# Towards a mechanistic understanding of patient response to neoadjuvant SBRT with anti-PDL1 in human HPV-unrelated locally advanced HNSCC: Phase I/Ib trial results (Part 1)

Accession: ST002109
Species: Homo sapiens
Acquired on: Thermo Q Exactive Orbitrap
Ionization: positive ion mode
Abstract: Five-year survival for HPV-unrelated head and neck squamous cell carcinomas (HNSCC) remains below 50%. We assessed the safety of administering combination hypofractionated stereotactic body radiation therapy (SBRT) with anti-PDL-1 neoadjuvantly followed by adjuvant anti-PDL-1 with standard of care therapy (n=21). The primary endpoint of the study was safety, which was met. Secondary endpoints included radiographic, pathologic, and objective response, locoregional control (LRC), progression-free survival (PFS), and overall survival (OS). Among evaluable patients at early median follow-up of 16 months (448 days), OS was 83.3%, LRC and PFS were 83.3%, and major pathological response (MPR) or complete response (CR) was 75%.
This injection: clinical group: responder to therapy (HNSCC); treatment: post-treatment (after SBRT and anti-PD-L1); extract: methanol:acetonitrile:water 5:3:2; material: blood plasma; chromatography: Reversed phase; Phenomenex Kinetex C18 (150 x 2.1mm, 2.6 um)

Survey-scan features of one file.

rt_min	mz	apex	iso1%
3.80	102.536	9.4e5	-
3.80	746.569	8.6e5	46
3.80	208.039	8.3e5	-
3.80	123.049	7.5e5	-
3.80	123.041	7.5e5	-
3.80	279.647	6.5e5	24
3.80	164.067	6.3e5	-
3.80	151.035	6.2e5	-
3.80	104.107	6.1e5	-
3.80	95.044	5.5e5	-
3.80	114.559	5.1e5	-
3.80	94.546	4.9e5	-
3.80	542.321	4.0e5	29
3.80	758.568	3.7e5	49
3.80	73.533	3.7e5	-
3.80	129.066	3.6e5	-
3.80	774.599	3.5e5	50
3.80	399.770	3.4e5	48
3.80	772.584	3.2e5	56
3.80	224.988	2.8e5	-
3.80	94.547	2.7e5	-
3.80	732.553	2.6e5	53
3.80	110.020	7.9e6	-
3.80	520.339	3.8e6	27
3.80	760.584	3.6e6	47
3.80	139.018	1.7e6	-
3.80	786.600	1.5e6	49
3.80	703.574	9.1e5	45
3.80	734.568	6.7e5	48
3.80	110.522	6.4e5	-
3.80	205.017	5.5e5	-
3.80	109.023	5.5e5	-
3.80	178.991	5.4e5	-
3.80	97.992	4.4e5	-
3.80	748.583	3.8e5	43
3.80	130.533	3.6e5	-
3.80	180.044	3.3e5	-
3.80	147.076	3.1e5	-
3.80	720.553	2.7e5	46
3.80	701.559	2.6e5	-
3.80	478.293	2.6e5	-
3.81	138.055	2.4e5	-
3.82	184.073	6.4e5	-
3.83	167.998	1.6e6	5
3.83	131.534	1.4e6	-
3.83	111.520	1.4e6	-
3.83	195.993	1.2e6	-
3.83	130.522	1.0e6	-
3.83	89.507	8.4e5	-
3.83	108.023	6.9e5	-
3.83	149.988	5.5e5	-
3.83	132.531	5.4e5	-
3.83	196.017	4.3e5	-
3.83	98.513	3.9e5	-
3.83	181.014	3.3e5	-
3.83	237.020	2.6e5	-
3.84	83.061	7.2e7	5
3.84	97.077	6.6e5	-
3.84	84.058	5.8e5	-
3.84	522.357	4.1e5	26
3.84	213.983	3.1e5	-
3.84	343.286	2.8e5	48
3.84	482.324	2.6e5	-
3.84	90.508	2.6e5	-
3.84	116.524	2.5e5	-
3.84	111.021	2.6e6	5
3.84	84.081	2.4e6	7
3.85	140.951	4.3e5	-
3.85	154.990	2.0e6	5
3.85	172.956	2.6e5	-
3.86	112.018	1.1e6	-
3.86	139.988	6.6e5	-
3.86	184.985	3.0e5	-
3.86	124.087	2.7e5	-
3.86	126.972	3.0e5	-
3.87	496.339	3.2e5	28
3.87	568.339	2.7e5	-
3.89	74.097	2.3e6	5
3.89	156.991	5.0e5	-
3.89	369.351	4.5e5	28
3.89	165.983	3.4e5	-
3.89	102.128	2.9e5	-
3.89	69.046	2.8e5	-
3.93	342.015	1.4e6	16
3.93	317.056	1.1e6	12
3.93	119.082	8.1e5	6
3.93	129.066	4.6e5	-
3.94	199.069	2.7e5	-
3.96	74.061	6.6e5	-
3.96	118.050	3.5e5	-
3.97	187.071	2.9e6	-
3.97	109.522	2.2e6	-
3.97	102.055	9.9e5	-
3.97	181.988	6.0e5	-
3.97	153.993	9.0e5	5
3.97	89.009	2.6e5	-
3.97	112.967	2.5e5	-
3.99	205.082	9.5e5	8
3.99	159.076	8.4e5	8
4.00	86.097	3.6e5	-
